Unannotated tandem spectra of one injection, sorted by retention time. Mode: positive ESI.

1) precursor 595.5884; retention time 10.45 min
No.|mass|Rel. Int.
1|545.3124|89
2|537.5301|287
3|491.4334|85
4|461.2245|78
5|461.0647|96
6|459.0862|72
7|457.8669|82
8|456.8286|136
9|430.9213|160
10|392.9326|75
11|388.8540|106
12|371.0269|78
13|362.9275|321
14|349.3011|109
15|344.8872|89
16|328.3549|72
17|324.9732|102
18|312.2826|72
19|310.3109|188
20|299.3260|116
21|294.9358|259
22|284.7022|82
23|282.2747|78
24|282.0995|89
25|226.9510|1000
26|226.9010|82
27|204.9181|116
28|184.9658|85
29|184.8858|130
30|162.9940|78
31|158.9642|365
32|150.1157|68
33|148.9497|82
34|120.9836|78
35|115.0781|109
36|90.9767|92

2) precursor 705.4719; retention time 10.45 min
No.|mass|Rel. Int.
1|705.4675|1000
2|703.8132|33
3|690.1070|28
4|687.4763|24
5|686.8061|50
6|634.8677|22
7|566.8910|54
8|498.9052|53
9|498.8610|34
10|437.1845|22
11|430.9171|238
12|365.1409|71
13|362.9214|170
14|313.1945|21
15|294.9360|26
16|226.9522|289
17|200.9538|22
18|158.9635|107
19|157.1203|25
20|117.0903|23
21|90.9768|30
22|87.0449|31

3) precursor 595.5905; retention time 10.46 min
No.|mass|Rel. Int.
1|595.5874|323
2|594.0804|97
3|593.5073|73
4|578.4619|70
5|575.3840|117
6|538.5348|100
7|537.5359|230
8|527.1187|97
9|525.2852|77
10|524.9711|73
11|474.9309|70
12|430.9106|173
13|389.8513|67
14|363.7805|73
15|362.9366|150
16|341.3690|83
17|313.3283|70
18|311.2932|173
19|310.3141|67
20|297.0486|83
21|294.9335|127
22|282.2804|143
23|281.1288|73
24|268.9610|83
25|259.0232|73
26|256.9552|163
27|252.8762|143
28|237.1035|103
29|235.1898|83
30|226.9516|1000
31|222.9896|67
32|189.0469|103
33|184.8899|130
34|158.9628|567
35|91.9790|67
36|90.9753|413

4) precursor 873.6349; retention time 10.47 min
No.|mass|Rel. Int.
1|870.6143|41
2|566.8838|75
3|561.5197|59
4|560.5202|321
5|559.5177|1000
6|430.9146|63
7|362.9296|49
8|337.1020|88
9|226.9509|163
10|158.9656|67

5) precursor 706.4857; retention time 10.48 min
No.|mass|Rel. Int.
1|706.4837|1000
2|704.9678|26
3|704.8247|23
4|704.7156|11
5|704.4700|42
6|704.1501|29
7|703.8210|29
8|690.7976|9
9|690.4654|11
10|690.1415|18
11|687.4581|19
12|687.1250|11
13|686.8022|13
14|686.1183|13
15|566.8808|22
16|498.8967|14
17|431.9181|10
18|430.9158|68
19|404.9302|10
20|366.1448|19
21|365.1383|29
22|362.9272|43
23|325.2177|17
24|226.9503|98
25|158.9663|11

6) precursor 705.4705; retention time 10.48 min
No.|mass|Rel. Int.
1|705.4670|1000
2|703.8076|59
3|690.4561|31
4|687.1519|25
5|669.4313|27
6|599.8698|26
7|566.8997|53
8|498.9065|73
9|430.9134|153
10|430.8670|30
11|393.7409|37
12|365.1378|114
13|362.9237|127
14|294.9427|38
15|286.8426|27
16|277.1816|24
17|226.9503|408
18|158.9643|103
19|117.0892|29
20|90.9754|25
21|87.0429|36

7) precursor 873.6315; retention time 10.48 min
No.|mass|Rel. Int.
1|849.5733|42
2|820.5574|35
3|803.5632|31
4|702.8643|40
5|680.9703|33
6|566.8912|57
7|561.5268|70
8|560.5204|548
9|560.3585|31
10|559.5146|1000
11|559.4370|52
12|430.9095|74
13|362.9233|86
14|337.1028|116
15|294.9371|35
16|226.9517|253
17|212.1600|31
18|158.9628|70
19|90.9746|31

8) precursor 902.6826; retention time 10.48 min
No.|mass|Rel. Int.
1|900.9672|115
2|900.6284|110
3|900.2912|285
4|900.1611|42
5|899.9608|328
6|899.7360|45
7|899.6178|313
8|898.8591|35
9|898.3521|43
10|879.1156|36
11|878.5909|53
12|861.5928|91
13|861.2431|39
14|803.2187|38
15|772.3116|38
16|770.8386|41
17|702.8602|91
18|669.8401|35
19|634.8854|121
20|607.3842|41
21|588.5487|35
22|561.5187|76
23|560.5146|437
24|560.4459|39
25|559.5887|44
26|559.5157|1000
27|498.9207|41
28|430.9177|107
29|368.1889|43
30|366.1420|40
31|365.1308|95
32|363.9341|35
33|362.9312|201
34|242.2844|42
35|226.9509|638
36|158.9653|149

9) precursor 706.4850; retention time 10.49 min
No.|mass|Rel. Int.
1|706.4824|1000
2|704.9738|15
3|704.8381|23
4|704.7125|11
5|704.4937|36
6|704.4250|10
7|704.1285|14
8|703.8199|24
9|703.7492|11
10|701.2500|9
11|697.4626|9
12|669.9437|13
13|630.9963|9
14|594.3747|9
15|566.8822|13
16|498.9004|12
17|431.9179|13
18|430.9125|61
19|365.1393|46
20|363.9261|13
21|362.9270|37
22|313.1973|9
23|305.8690|11
24|294.9396|10
25|244.1639|13
26|226.9508|103
27|158.9631|34
28|87.0437|13

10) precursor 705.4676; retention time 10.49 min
No.|mass|Rel. Int.
1|705.4670|1000
2|703.8192|52
3|703.4653|44
4|690.4717|43
5|680.9976|37
6|672.9274|34
7|559.4947|37
8|515.0360|37
9|498.8966|103
10|487.3210|36
11|447.3041|36
12|430.9135|266
13|365.1343|201
14|362.9275|169
15|337.1033|48
16|325.2254|52
17|226.9516|515
18|200.1201|38
19|158.9640|171
20|90.9781|81
21|87.0444|45

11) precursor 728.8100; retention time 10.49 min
No.|mass|Rel. Int.
1|726.4785|35
2|726.1794|36
3|726.0090|34
4|725.8240|83
5|725.4874|175
6|725.2151|31
7|725.1501|127
8|724.8146|34
9|714.0645|34
10|707.8203|33
11|707.4918|75
12|707.1547|74
13|707.1116|40
14|706.8162|379
15|706.7491|33
16|706.4858|434
17|706.1486|336
18|705.8023|243
19|705.4662|110
20|698.9950|37
21|698.9531|33
22|688.4656|38
23|687.4376|64
24|686.4391|491
25|685.4368|1000
26|651.4518|45
27|644.5816|36
28|559.5108|37
29|430.9222|37
30|331.2171|30
31|317.2156|38

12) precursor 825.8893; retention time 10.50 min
No.|mass|Rel. Int.
1|823.5474|196
2|823.2400|135
3|823.1570|59
4|822.8940|271
5|822.8062|55
6|822.6684|95
7|822.5654|377
8|822.4592|64
9|822.2192|603
10|821.8922|504
11|821.7405|68
12|821.6860|51
13|821.5548|141
14|821.4754|53
15|812.1684|63
16|810.5383|55
17|804.5665|57
18|804.2319|319
19|803.8907|418
20|803.5557|828
21|803.2219|1000
22|803.1480|152
23|802.8885|999
24|802.5274|76
25|802.4253|51
26|802.1990|74
27|794.7737|50
28|756.9754|49
29|687.8665|46
30|620.4193|50
31|583.8871|55
32|496.8249|59
33|362.9161|46
34|226.9503|250
35|218.9178|63
36|216.9248|87

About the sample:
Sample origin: Homo sapiens
Instrument: maXis
Run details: material: feces
Title: Danone fermentation study
